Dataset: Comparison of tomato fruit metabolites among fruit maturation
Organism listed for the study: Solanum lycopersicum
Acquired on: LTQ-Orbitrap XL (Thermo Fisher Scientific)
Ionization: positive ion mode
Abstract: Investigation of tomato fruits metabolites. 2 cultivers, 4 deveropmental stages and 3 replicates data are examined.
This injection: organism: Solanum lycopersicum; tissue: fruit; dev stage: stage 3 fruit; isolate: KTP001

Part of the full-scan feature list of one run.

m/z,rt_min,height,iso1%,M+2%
534.937,76.86,6.1e4,-,-
199.283,77.06,4.8e4,-,-
327.174,77.15,3.7e4,-,-
235.170,77.28,3.2e4,-,-
578.013,77.44,4.2e4,-,-
577.967,77.44,3.3e4,-,-
235.174,77.51,7.4e4,-,-
760.587,77.57,5.8e4,-,-
540.947,77.61,5.0e4,-,-
235.185,77.67,1.1e5,-,-
199.284,77.70,5.0e4,-,-
327.151,77.74,3.4e4,-,-
327.135,77.77,3.4e4,-,-
199.285,77.87,3.3e4,-,-
327.140,77.87,3.3e4,-,-
235.170,77.93,3.3e4,-,-
307.991,77.93,3.2e4,-,-
378.043,78.03,3.3e4,-,-
199.278,78.13,3.5e4,-,-
235.177,78.19,1.2e5,-,-
378.027,78.19,3.3e4,-,-
534.937,78.35,4.4e4,-,-
327.137,78.39,3.6e4,-,-
195.088,78.45,4.5e4,-,-
578.003,78.45,3.4e4,-,-
578.105,78.45,3.3e4,-,-
199.281,78.48,5.3e4,-,-
376.046,78.78,3.2e4,-,-
535.271,78.87,3.4e4,-,-
540.946,78.91,4.5e4,-,-
235.185,79.10,8.5e4,-,-
235.186,79.10,5.1e4,-,-
578.004,79.52,3.3e4,-,-
235.175,79.65,6.5e4,-,-
235.185,79.72,9.9e4,-,-
376.047,79.72,3.3e4,-,-
327.147,79.75,3.8e4,-,-
235.186,79.81,5.6e4,-,-
199.272,79.85,3.6e4,-,-
235.176,79.88,7.4e4,-,-
